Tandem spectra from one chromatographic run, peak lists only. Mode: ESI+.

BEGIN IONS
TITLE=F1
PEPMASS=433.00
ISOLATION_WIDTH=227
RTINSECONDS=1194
210.1490 19
182.1540 17
149.0598 9
111.0441 13
107.0504 22
100.1155 83
100.0791 9
98.9876 36
83.0931 30
83.0567 11
82.0726 12
62.9819 10
57.0702 13
55.0546 100
END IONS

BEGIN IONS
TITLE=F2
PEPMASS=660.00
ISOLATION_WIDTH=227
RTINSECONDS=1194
239.0765 10
238.0796 19
237.0792 100
223.0637 12
210.1489 4
182.1540 6
167.0555 4
149.0450 4
100.1155 13
91.0625 6
73.0468 9
END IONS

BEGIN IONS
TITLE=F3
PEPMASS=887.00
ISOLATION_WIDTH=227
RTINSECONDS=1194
711.1122 13
534.9703 12
359.0285 14
355.0700 11
299.0617 27
285.0098 18
239.0950 54
225.0430 30
221.0844 9
167.0555 69
149.0450 52
128.9535 12
91.0626 61
73.0469 100
END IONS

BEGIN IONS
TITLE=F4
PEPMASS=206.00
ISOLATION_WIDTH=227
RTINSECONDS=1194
107.0504 18
100.1155 100
98.9876 14
95.0535 12
91.0594 8
83.0931 9
81.0773 6
79.0591 6
78.9992 32
62.9819 27
59.0494 7
57.0702 7
55.0546 22
53.0389 6
END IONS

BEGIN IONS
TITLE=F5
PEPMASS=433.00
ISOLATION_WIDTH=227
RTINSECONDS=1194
210.1489 19
182.1541 17
149.0599 8
111.0441 12
107.0504 20
100.1155 80
100.0791 10
98.9876 33
83.0931 28
83.0567 11
82.0726 12
62.9819 10
57.0702 13
55.0546 100
END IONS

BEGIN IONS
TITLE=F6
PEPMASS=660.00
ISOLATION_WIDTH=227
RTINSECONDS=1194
239.0765 10
238.0796 19
237.0792 100
223.0637 11
182.1540 5
100.1155 9
91.0625 5
73.0468 8
END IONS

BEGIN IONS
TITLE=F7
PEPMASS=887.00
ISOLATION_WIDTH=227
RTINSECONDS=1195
712.1125 9
711.1119 12
534.9700 12
359.0284 11
299.0617 23
285.0097 15
240.0951 9
239.0949 49
225.0429 27
167.0555 65
149.0449 54
128.9535 11
91.0626 56
73.0468 100
END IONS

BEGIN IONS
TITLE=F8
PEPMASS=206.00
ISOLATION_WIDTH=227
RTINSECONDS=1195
107.0504 16
101.1178 6
100.1155 100
98.9876 14
95.0535 11
91.0595 7
83.0931 10
79.0591 7
78.9992 31
67.0544 6
62.9819 25
59.0494 8
57.0702 7
55.0546 21
END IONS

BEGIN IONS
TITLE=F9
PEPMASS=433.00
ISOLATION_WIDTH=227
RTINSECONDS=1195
210.1490 19
182.1541 17
149.0598 9
111.0441 14
107.0504 21
100.1155 88
100.0792 10
98.9876 32
83.0931 28
83.0567 11
82.0726 11
73.0469 11
57.0702 13
55.0546 100
END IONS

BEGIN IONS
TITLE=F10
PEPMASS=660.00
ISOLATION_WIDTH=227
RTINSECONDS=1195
239.0765 10
238.0796 19
237.0792 100
223.0637 11
100.1155 6
73.0468 7
END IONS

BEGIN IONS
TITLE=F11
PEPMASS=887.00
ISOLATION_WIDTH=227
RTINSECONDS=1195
817.1927 11
727.1439 10
712.1125 12
711.1118 17
534.9702 15
359.0283 12
299.0616 26
285.0097 15
239.0949 52
225.0430 27
167.0555 69
149.0449 56
91.0626 58
73.0468 100
END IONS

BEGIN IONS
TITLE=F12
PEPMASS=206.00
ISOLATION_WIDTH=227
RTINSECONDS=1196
107.0504 16
101.1178 7
100.1155 100
98.9876 15
95.0535 10
91.0595 8
83.0930 9
79.0591 7
78.9992 32
62.9819 25
59.0494 7
57.0702 8
55.0546 22
53.0389 6
END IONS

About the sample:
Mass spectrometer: Q Exactive HF-X
Sample: method: Q Exactive HF-X Orbitrap, ESI positive, DIA; run type: blank
Title: MCOH LC-Orbitrap HRMS ESI+ POC Dataset
MassIVE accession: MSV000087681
